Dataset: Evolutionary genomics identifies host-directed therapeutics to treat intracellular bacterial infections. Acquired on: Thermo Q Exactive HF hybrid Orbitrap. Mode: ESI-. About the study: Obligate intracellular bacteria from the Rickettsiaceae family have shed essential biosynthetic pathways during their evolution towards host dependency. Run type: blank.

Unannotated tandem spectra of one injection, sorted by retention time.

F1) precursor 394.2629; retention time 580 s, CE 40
    58.0570 140
    59.0127 188
    61.9407 122
    61.9869 1000
    229.8484 147
    301.7951 725
    312.1679 157
    326.1871 177

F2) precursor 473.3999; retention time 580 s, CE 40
    61.9873 198
    63.0288 107
    78.8983 88
    95.8942 87
    139.8738 91
    265.8026 89
    301.7883 155
    473.4004 1000

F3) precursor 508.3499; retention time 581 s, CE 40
    59.0128 175
    61.9870 1000
    184.2162 199
    301.7791 224
    301.8135 197
    313.9849 198

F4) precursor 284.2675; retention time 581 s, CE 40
    60.5966 52
    86.7689 58
    96.4086 58
    113.6058 58
    159.5919 59
    284.2675 1000

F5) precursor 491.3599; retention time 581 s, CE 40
    61.9873 573
    101.9662 585
    112.0526 507
    138.0935 481
    244.9758 481
    301.7691 1000
    301.8089 997

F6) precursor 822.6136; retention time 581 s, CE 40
    61.9871 1000
    236.7996 34
    301.8026 55
    320.6796 35
    383.9676 35
    474.0974 37
    579.7007 44
    605.3328 43

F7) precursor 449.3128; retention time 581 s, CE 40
    70.0442 569
    78.0380 629
    133.0834 598
    152.1667 563
    154.1857 560
    211.0230 574
    270.8752 678
    301.7910 1000

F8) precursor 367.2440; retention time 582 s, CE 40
    92.9680 395
    181.1518 374
    295.0367 471
    301.7921 1000

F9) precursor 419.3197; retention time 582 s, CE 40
    59.0127 1000
    90.9737 455
    141.9833 378
    301.7824 571
    349.3722 470

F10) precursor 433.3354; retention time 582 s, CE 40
    59.0128 1000
    153.1180 245
    274.8148 251
    301.7864 347

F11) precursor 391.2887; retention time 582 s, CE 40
    59.0126 1000
    331.2676 21

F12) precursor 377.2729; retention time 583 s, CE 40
    63.2968 330
    83.6851 369
    130.4760 363
    301.7680 574
    301.8105 1000

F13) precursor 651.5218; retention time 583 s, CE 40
    57.9946 247
    59.0128 1000
    59.0712 224
    84.0260 271
    163.1189 245
    180.9718 266
    217.0689 311
    263.1534 295
    409.9418 276
    560.6030 283
    567.9425 280

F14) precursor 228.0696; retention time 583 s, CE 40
    92.0494 200
    118.1253 103
    137.8900 109
    141.0004 384
    156.0114 793
    228.0695 1000

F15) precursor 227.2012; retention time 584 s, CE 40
    54.9610 74
    57.0335 89
    186.0574 72
    227.2014 1000

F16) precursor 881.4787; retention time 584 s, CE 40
    61.9870 1000
    215.0263 36
    272.8053 40
    276.9073 46
    301.7751 32
    424.7585 43
    607.4211 39

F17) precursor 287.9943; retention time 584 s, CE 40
    53.0188 56
    59.0126 1000
    61.9874 61
    203.9501 67
    203.9724 94

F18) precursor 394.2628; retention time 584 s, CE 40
    59.0126 162
    61.9871 1000
    82.9353 117
    89.0901 97
    119.0914 106
    264.1264 125
    301.7772 448
    301.8194 219
    312.1763 152
    326.1877 125

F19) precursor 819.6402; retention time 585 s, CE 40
    65.0098 178
    100.0410 187
    108.8706 201
    301.8104 270
    594.6151 204
    627.5200 1000
    759.6248 252

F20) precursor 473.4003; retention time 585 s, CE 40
    61.9871 172
    61.9958 72
    90.0006 89
    186.9978 70
    247.1413 81
    301.7972 267
    348.7068 79
    473.4001 1000

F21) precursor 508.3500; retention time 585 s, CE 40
    61.9871 1000
    219.0495 195
    301.8029 197
    495.7859 223

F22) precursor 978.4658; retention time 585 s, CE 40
    109.1465 146
    115.9194 1000
    121.9719 141
    158.9738 202
    301.7948 232
    403.2382 156
    427.8538 134
    447.1465 149

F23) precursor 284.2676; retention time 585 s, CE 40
    61.9874 73
    63.4664 45
    63.5566 41
    65.5008 48
    79.8714 51
    110.2217 50
    121.4141 50
    125.4272 54
    183.7459 62
    284.2677 1000

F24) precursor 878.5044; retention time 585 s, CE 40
    68.8951 572
    77.6276 520
    80.1899 581
    138.2014 563
    249.5340 684
    301.7945 1000
    744.7764 627

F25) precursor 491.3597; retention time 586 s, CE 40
    61.9871 869
    78.0042 491
    207.0898 667
    301.7771 1000
    430.9298 608

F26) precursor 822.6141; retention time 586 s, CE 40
    61.9870 1000
    251.1469 39
    301.7796 71
    425.3189 39
    460.7065 35
    790.7676 45

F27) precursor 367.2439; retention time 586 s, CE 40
    54.0352 170
    54.0501 185
    206.1028 216
    301.7909 1000
    322.0847 207

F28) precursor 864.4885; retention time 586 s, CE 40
    80.0496 883
    81.9610 1000
    87.4291 961
    117.8531 937
    138.6683 928
    267.6758 982
    332.5118 912

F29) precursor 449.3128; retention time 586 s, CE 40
    61.9875 213
    68.0437 196
    124.0751 198
    301.7910 1000
    340.3407 198

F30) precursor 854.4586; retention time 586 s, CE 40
    61.9873 1000
    69.0425 531
    185.8747 468
    301.7752 743
    301.8091 730
